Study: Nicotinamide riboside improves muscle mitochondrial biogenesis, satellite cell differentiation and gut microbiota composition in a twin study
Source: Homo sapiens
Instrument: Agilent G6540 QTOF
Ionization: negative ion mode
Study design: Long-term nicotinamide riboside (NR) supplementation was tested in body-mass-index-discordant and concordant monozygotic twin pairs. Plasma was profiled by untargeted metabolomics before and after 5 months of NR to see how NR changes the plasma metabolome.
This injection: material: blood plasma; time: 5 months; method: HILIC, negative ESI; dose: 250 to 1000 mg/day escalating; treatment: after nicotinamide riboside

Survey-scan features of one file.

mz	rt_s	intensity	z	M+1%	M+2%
728.999	656	1.0e3	-	-	-
530.992	656	9.0e2	-	-	-
841.003	656	8.9e2	-	-	-
424.990	657	1.3e3	-	-	-
404.993	657	1.2e3	-	-	-
702.999	657	1.0e3	-	-	-
252.992	657	9.8e2	-	-	-
953.005	657	9.1e2	-	-	-
582.995	658	1.3e3	-	-	-
430.996	658	1.1e3	-	-	-
559.000	658	1.1e3	-	-	-
837.010	658	9.5e2	-	-	-
833.005	658	9.4e2	-	-	-
274.992	658	9.3e2	-	-	-
660.997	658	1.3e3	-	-	-
412.990	658	1.3e3	-	-	-
745.001	658	1.2e3	-	-	-
672.989	658	9.8e2	-	-	-
260.996	658	9.2e2	-	-	-
639.004	658	9.1e2	-	-	-
821.011	658	8.9e2	-	-	-
633.000	659	1.3e3	-	-	-
370.994	659	1.3e3	-	-	-
733.002	659	1.3e3	-	-	-
478.995	659	1.2e3	-	-	-
787.007	659	1.1e3	-	-	-
410.993	659	1.0e3	-	-	-
608.999	659	9.3e2	-	-	-
523.001	659	1.4e3	-	-	-
423.000	659	1.4e3	-	-	-
438.990	659	1.3e3	-	-	-
340.993	659	1.2e3	-	-	-
562.998	659	1.2e3	-	-	-
715.005	659	1.2e3	-	-	-
777.000	659	1.0e3	-	-	-
674.998	659	9.8e2	-	-	-
853.013	659	9.7e2	-	-	-
845.011	659	9.7e2	-	-	-
879.003	659	8.8e2	-	-	-
552.994	660	1.4e3	-	-	-
436.993	660	1.2e3	-	-	-
592.997	660	1.1e3	-	-	-
296.994	660	1.1e3	-	-	-
730.998	660	1.0e3	-	-	-
779.007	660	9.9e2	-	-	-
454.995	661	1.2e3	-	-	-
524.996	661	1.2e3	-	-	-
442.994	661	1.1e3	-	-	-
755.002	661	1.1e3	-	-	-
694.997	661	1.0e3	-	-	-
286.985	661	9.5e2	-	-	-
542.999	661	1.2e3	-	-	-
236.982	661	1.1e3	-	-	-
913.003	661	1.0e3	-	-	-
348.994	661	9.7e2	-	-	-
893.001	661	9.7e2	-	-	-
637.000	661	9.4e2	-	-	-
386.992	662	1.3e3	-	-	-
747.001	662	1.2e3	-	-	-
717.001	662	1.2e3	-	-	-
655.001	662	1.2e3	-	-	-
513.001	662	1.2e3	-	-	-
766.999	662	1.1e3	-	-	-
447.000	662	1.0e3	-	-	-
673.002	662	1.0e3	-	-	-
384.997	662	9.4e2	-	-	-
254.987	662	9.3e2	-	-	-
887.006	662	9.1e2	-	-	-
510.991	663	1.2e3	-	-	-
594.999	663	1.2e3	-	-	-
602.998	663	1.2e3	-	-	-
583.005	663	1.2e3	-	-	-
843.000	663	9.1e2	-	-	-
212.993	663	8.9e2	-	-	-
691.000	663	1.3e3	-	-	-
360.994	663	1.2e3	-	-	-
668.999	663	1.2e3	-	-	-
686.999	663	1.1e3	-	-	-
792.996	663	1.1e3	-	-	-
825.000	663	9.4e2	-	-	-
556.997	663	9.3e2	-	-	-
426.988	664	1.4e3	-	-	-
697.001	664	1.3e3	-	-	-
352.991	664	1.3e3	-	-	-
338.990	664	1.3e3	-	-	-
702.995	664	1.2e3	-	-	-
380.991	664	1.1e3	-	-	-
725.001	664	1.1e3	-	-	-
775.000	664	1.0e3	-	-	-
869.006	664	9.7e2	-	-	-
809.001	664	9.6e2	-	-	-
866.996	664	9.5e2	-	-	-
448.992	664	1.4e3	-	-	-
444.987	664	1.3e3	-	-	-
414.995	664	1.3e3	-	-	-
542.993	664	1.2e3	-	-	-
861.004	664	1.1e3	-	-	-
274.989	664	1.0e3	-	-	-
740.999	664	1.0e3	-	-	-
829.004	664	9.4e2	-	-	-
895.002	664	9.3e2	-	-	-
835.007	664	9.0e2	-	-	-
280.989	665	1.4e3	-	-	-
420.994	665	1.4e3	-	-	-
569.004	665	1.4e3	-	-	-
628.996	665	1.0e3	-	-	-
292.991	665	9.1e2	-	-	-
915.010	665	9.0e2	-	-	-
426.994	666	1.4e3	-	-	-
404.997	666	1.3e3	-	-	-
579.002	666	1.2e3	-	-	-
771.002	666	1.2e3	-	-	-
362.992	666	1.4e3	-	-	-
557.000	666	1.3e3	-	-	-
531.002	666	1.1e3	-	-	-
747.011	666	1.1e3	-	-	-
354.999	666	1.0e3	-	-	-
598.999	667	1.4e3	-	-	-
456.999	667	1.4e3	-	-	-
406.995	667	1.4e3	-	-	-
518.996	667	1.4e3	-	-	-
588.996	667	1.3e3	-	-	-
348.997	667	1.2e3	-	-	-
675.002	667	1.1e3	-	-	-
825.013	667	1.0e3	-	-	-
631.000	667	1.3e3	-	-	-
492.995	667	1.2e3	-	-	-
738.998	667	1.1e3	-	-	-
224.995	667	1.1e3	-	-	-
665.003	667	1.1e3	-	-	-
831.004	667	1.0e3	-	-	-
720.996	667	9.9e2	-	-	-
883.013	667	9.4e2	-	-	-
1075.014	667	9.1e2	-	-	-
889.008	667	8.8e2	-	-	-
699.000	668	1.3e3	-	-	-
436.997	668	1.3e3	-	-	-
506.999	668	1.2e3	-	-	-
364.992	668	1.1e3	-	-	-
718.998	668	1.1e3	-	-	-
939.005	668	9.8e2	-	-	-
482.991	669	1.4e3	-	-	-
891.008	669	1.4e3	-	-	-
446.995	669	1.3e3	-	-	-
398.991	669	1.3e3	-	-	-
701.003	669	1.2e3	-	-	-
236.981	669	1.1e3	-	-	-
787.008	669	1.1e3	-	-	-
735.006	669	1.0e3	-	-	-
807.005	669	9.9e2	-	-	-
965.004	669	9.2e2	-	-	-
516.997	669	1.4e3	-	-	-
578.996	669	1.4e3	-	-	-
749.002	669	1.3e3	-	-	-
607.000	669	1.3e3	-	-	-
839.004	669	1.1e3	-	-	-
288.995	669	1.0e3	-	-	-
707.000	669	1.0e3	-	-	-
362.995	669	9.4e2	-	-	-
550.995	670	1.3e3	-	-	-
499.000	670	1.3e3	-	-	-
687.006	670	1.2e3	-	-	-
732.997	670	1.1e3	-	-	-
266.991	670	1.0e3	-	-	-
877.005	670	1.0e3	-	-	-
951.006	670	9.6e2	-	-	-
238.996	670	9.1e2	-	-	-
226.994	670	1.4e3	-	-	-
280.987	670	1.3e3	-	-	-
590.996	670	1.3e3	-	-	-
558.996	670	1.3e3	-	-	-
601.000	670	1.3e3	-	-	-
728.997	670	1.1e3	-	-	-
398.997	670	1.1e3	-	-	-
278.991	670	1.1e3	-	-	-
328.998	670	9.9e2	-	-	-
1017.009	670	9.4e2	-	-	-
798.995	670	9.1e2	-	-	-
847.002	670	9.1e2	-	-	-
1045.009	670	8.9e2	-	-	-
421.000	671	1.4e3	-	-	-
258.999	671	1.4e3	-	-	-
532.996	671	1.3e3	-	-	-
836.999	671	9.8e2	-	-	-
901.006	671	9.2e2	-	-	-
855.005	671	9.2e2	-	-	-
817.010	671	8.9e2	-	-	-
460.998	672	1.3e3	-	-	-
493.001	672	1.3e3	-	-	-
620.995	672	1.2e3	-	-	-
731.002	672	1.2e3	-	-	-
903.016	672	1.1e3	-	-	-
794.999	672	1.1e3	-	-	-
777.011	672	1.0e3	-	-	-
304.994	672	9.7e2	-	-	-
845.001	672	9.5e2	-	-	-
825.003	672	9.4e2	-	-	-
594.997	672	1.4e3	-	-	-
354.994	672	1.4e3	-	-	-
630.995	672	1.4e3	-	-	-
675.001	672	1.3e3	-	-	-
406.991	672	1.2e3	-	-	-
723.003	672	1.2e3	-	-	-
911.005	672	1.0e3	-	-	-
452.991	673	1.3e3	-	-	-
609.000	673	1.3e3	-	-	-
859.006	673	1.1e3	-	-	-
813.004	673	1.1e3	-	-	-
799.008	673	1.1e3	-	-	-
883.002	673	1.0e3	-	-	-
659.002	674	1.4e3	-	-	-
638.996	674	1.3e3	-	-	-
629.000	674	1.3e3	-	-	-
511.002	674	1.1e3	-	-	-
991.000	674	9.7e2	-	-	-
654.999	674	1.3e3	-	-	-
556.997	674	1.3e3	-	-	-
787.002	674	1.1e3	-	-	-
865.006	674	1.0e3	-	-	-
1009.005	674	8.9e2	-	-	-
352.989	675	1.4e3	-	-	-
653.000	675	1.3e3	-	-	-
534.994	675	1.2e3	-	-	-
779.003	675	1.2e3	-	-	-
649.007	675	1.2e3	-	-	-
644.996	675	1.1e3	-	-	-
791.003	675	1.1e3	-	-	-
837.009	675	1.0e3	-	-	-
835.000	675	9.1e2	-	-	-
757.003	675	1.2e3	-	-	-
310.994	675	1.2e3	-	-	-
481.002	675	1.1e3	-	-	-
670.998	675	1.1e3	-	-	-
977.001	675	1.0e3	-	-	-
827.005	675	1.0e3	-	-	-
921.003	675	9.2e2	-	-	-
848.998	675	8.9e2	-	-	-
620.999	676	1.4e3	-	-	-
250.995	676	1.4e3	-	-	-
342.991	676	1.4e3	-	-	-
540.992	676	1.3e3	-	-	-
572.993	676	1.2e3	-	-	-
627.001	676	1.2e3	-	-	-
845.011	676	9.9e2	-	-	-
945.004	676	9.0e2	-	-	-
168.990	676	8.8e2	-	-	-
414.998	677	1.4e3	-	-	-
256.991	677	1.3e3	-	-	-
703.006	677	1.2e3	-	-	-
226.993	677	1.2e3	-	-	-
442.996	677	1.2e3	-	-	-
706.996	677	1.2e3	-	-	-
783.003	677	1.2e3	-	-	-
839.012	677	1.0e3	-	-	-
957.013	677	9.1e2	-	-	-
949.011	677	9.1e2	-	-	-
430.997	677	1.4e3	-	-	-
412.994	677	1.4e3	-	-	-
476.993	677	1.3e3	-	-	-
639.004	677	1.2e3	-	-	-
763.000	677	1.1e3	-	-	-
841.005	677	1.1e3	-	-	-
843.006	677	1.0e3	-	-	-
933.009	677	9.8e2	-	-	-
723.004	677	9.4e2	-	-	-
867.008	677	9.3e2	-	-	-
899.003	677	9.0e2	-	-	-
544.999	678	1.4e3	-	-	-
789.002	678	1.3e3	-	-	-
613.001	678	1.3e3	-	-	-
708.999	678	1.2e3	-	-	-
813.001	678	1.2e3	-	-	-
739.003	678	1.2e3	-	-	-
886.998	678	1.1e3	-	-	-
869.007	678	8.9e2	-	-	-
260.997	678	8.8e2	-	-	-
679.000	678	1.3e3	-	-	-
711.002	678	1.1e3	-	-	-
380.990	678	1.1e3	-	-	-
494.997	678	1.1e3	-	-	-
925.008	678	9.4e2	-	-	-
900.999	678	9.2e2	-	-	-
380.995	679	1.4e3	-	-	-
460.992	679	1.3e3	-	-	-
793.006	679	1.2e3	-	-	-
761.006	679	1.1e3	-	-	-
687.001	679	1.1e3	-	-	-
815.005	679	1.1e3	-	-	-
328.994	679	1.0e3	-	-	-
684.993	679	8.9e2	-	-	-
446.995	680	1.4e3	-	-	-
697.000	680	1.3e3	-	-	-
713.000	680	1.2e3	-	-	-
661.004	680	1.1e3	-	-	-
280.992	680	1.1e3	-	-	-
444.988	680	1.1e3	-	-	-
342.996	680	1.1e3	-	-	-
785.013	680	9.4e2	-	-	-
741.007	680	1.1e3	-	-	-
274.991	680	1.0e3	-	-	-
304.999	681	1.4e3	-	-	-
478.993	681	1.3e3	-	-	-
861.005	681	1.1e3	-	-	-
702.997	681	9.3e2	-	-	-
683.002	681	1.3e3	-	-	-
805.003	681	1.2e3	-	-	-
288.996	681	1.1e3	-	-	-
238.994	681	9.8e2	-	-	-
885.006	681	9.2e2	-	-	-
286.989	681	9.0e2	-	-	-
312.995	682	1.3e3	-	-	-
693.001	682	1.2e3	-	-	-
628.998	682	1.1e3	-	-	-
625.001	683	1.3e3	-	-	-
700.998	683	1.2e3	-	-	-
478.999	683	1.2e3	-	-	-
282.997	683	1.1e3	-	-	-
348.997	683	1.0e3	-	-	-
657.001	683	1.4e3	-	-	-
272.996	683	1.2e3	-	-	-
398.994	683	1.1e3	-	-	-
845.003	683	9.7e2	-	-	-
428.994	684	1.4e3	-	-	-
334.995	684	1.3e3	-	-	-
783.007	684	1.1e3	-	-	-
825.009	684	9.3e2	-	-	-
971.008	684	8.9e2	-	-	-
775.003	685	1.3e3	-	-	-
298.996	685	1.2e3	-	-	-
707.003	685	1.1e3	-	-	-
242.989	685	1.1e3	-	-	-
833.006	685	1.1e3	-	-	-
424.993	685	1.4e3	-	-	-
518.997	685	1.4e3	-	-	-
849.008	685	1.1e3	-	-	-
254.992	685	9.9e2	-	-	-
899.014	685	9.3e2	-	-	-
653.000	686	1.4e3	-	-	-
240.991	686	1.3e3	-	-	-
366.995	686	1.3e3	-	-	-
667.001	686	1.3e3	-	-	-
690.995	686	1.2e3	-	-	-
905.005	686	1.0e3	-	-	-
856.998	686	9.6e2	-	-	-
883.004	686	9.6e2	-	-	-
222.999	686	8.9e2	-	-	-
622.998	686	1.4e3	-	-	-
627.001	686	1.3e3	-	-	-
759.005	686	1.2e3	-	-	-
835.010	686	9.0e2	-	-	-
493.000	687	1.4e3	-	-	-
430.995	687	1.4e3	-	-	-
647.000	687	1.4e3	-	-	-
767.005	687	1.1e3	1	59	-
839.010	687	1.1e3	-	-	-
840.999	687	1.0e3	-	-	-
119.036	687	1.0e3	-	-	-
328.994	687	9.1e2	-	-	-
579.000	688	1.2e3	-	-	-
743.002	688	1.2e3	-	-	-
832.998	688	1.0e3	-	-	-
907.004	688	1.0e3	-	-	-
903.006	688	9.3e2	-	-	-
588.997	688	1.4e3	-	-	-
532.992	688	1.4e3	-	-	-
438.993	688	1.3e3	-	-	-
258.996	688	1.3e3	-	-	-
817.004	688	1.2e3	-	-	-
284.995	688	1.2e3	-	-	-
889.013	688	9.7e2	-	-	-
206.989	688	9.6e2	-	-	-
799.003	688	9.3e2	-	-	-
777.003	689	1.3e3	-	-	-
599.004	689	1.2e3	-	-	-
610.996	689	1.2e3	-	-	-
352.992	689	1.2e3	-	-	-
330.996	689	1.2e3	-	-	-
426.992	689	1.4e3	-	-	-
470.995	689	1.3e3	-	-	-
725.010	689	1.1e3	-	-	-
831.004	689	1.0e3	-	-	-
961.007	689	9.6e2	-	-	-
1025.009	689	9.0e2	-	-	-
438.998	690	1.3e3	-	-	-
444.994	690	1.2e3	-	-	-
405.000	690	1.2e3	-	-	-
773.004	690	1.2e3	-	-	-
823.006	690	1.0e3	-	-	-
723.006	690	9.9e2	-	-	-
837.008	690	9.4e2	-	-	-
989.007	690	9.3e2	-	-	-
893.001	690	9.3e2	-	-	-
386.990	691	1.4e3	-	-	-
334.990	691	1.4e3	-	-	-
574.997	691	1.3e3	-	-	-
637.005	691	1.2e3	-	-	-
727.002	691	1.1e3	-	-	-
766.995	691	1.0e3	-	-	-
310.992	691	9.4e2	-	-	-
691.003	691	1.2e3	-	-	-
